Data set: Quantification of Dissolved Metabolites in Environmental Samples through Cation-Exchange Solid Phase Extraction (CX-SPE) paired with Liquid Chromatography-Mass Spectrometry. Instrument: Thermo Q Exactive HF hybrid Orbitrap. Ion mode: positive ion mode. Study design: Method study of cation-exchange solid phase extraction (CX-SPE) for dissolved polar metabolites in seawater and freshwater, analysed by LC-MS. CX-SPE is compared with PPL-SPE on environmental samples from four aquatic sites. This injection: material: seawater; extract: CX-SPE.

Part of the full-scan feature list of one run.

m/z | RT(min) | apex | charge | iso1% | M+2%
196.108 | 6.07 | 1.5e5 | - | - | -
119.061 | 6.08 | 1.3e5 | - | - | -
61.040 | 6.40 | 3.0e5 | - | - | -
91.030 | 6.41 | 2.8e5 | - | - | -
199.108 | 6.54 | 1.2e5 | - | - | -
60.058 | 6.56 | 2.7e5 | - | - | -
75.056 | 6.60 | 2.7e5 | - | - | -
188.092 | 6.68 | 3.0e5 | 1 | 10 | -
245.981 | 6.70 | 1.4e5 | - | - | -
457.069 | 6.70 | 1.3e5 | 1 | 19 | -
91.030 | 6.79 | 2.6e5 | - | - | -
109.076 | 6.84 | 2.6e5 | - | - | -
99.056 | 6.89 | 6.1e5 | - | - | -
132.102 | 6.89 | 1.4e5 | - | - | -
97.084 | 6.90 | 2.5e5 | 1 | 13 | -
75.056 | 6.98 | 3.0e5 | - | - | -
225.207 | 7.00 | 1.6e5 | - | - | -
91.030 | 7.03 | 2.3e5 | - | - | -
118.087 | 7.08 | 2.4e5 | - | - | -
412.390 | 7.17 | 1.2e5 | - | - | -
384.110 | 7.20 | 1.4e5 | - | - | -
76.076 | 7.22 | 2.5e6 | 1 | 4 | -
81.045 | 7.22 | 1.8e5 | - | - | -
127.073 | 7.25 | 8.1e5 | 1 | 4 | -
117.114 | 7.28 | 1.5e5 | - | - | -
91.030 | 7.30 | 2.4e5 | - | - | -
213.094 | 7.30 | 1.6e5 | - | - | -
87.094 | 7.34 | 1.9e5 | - | - | -
133.099 | 7.36 | 4.8e5 | - | - | -
139.030 | 7.38 | 1.7e5 | - | - | -
117.049 | 7.39 | 3.9e6 | 1 | 2 | 2
175.102 | 7.39 | 2.6e5 | - | - | -
112.051 | 7.39 | 1.8e5 | - | - | -
106.087 | 7.44 | 1.8e5 | - | - | -
118.065 | 7.45 | 7.5e5 | - | - | -
187.127 | 7.45 | 1.4e5 | - | - | -
60.045 | 7.55 | 5.5e5 | - | - | -
60.058 | 7.56 | 3.8e5 | - | - | -
183.016 | 7.56 | 3.4e5 | - | - | -
91.030 | 7.56 | 2.8e5 | - | - | -
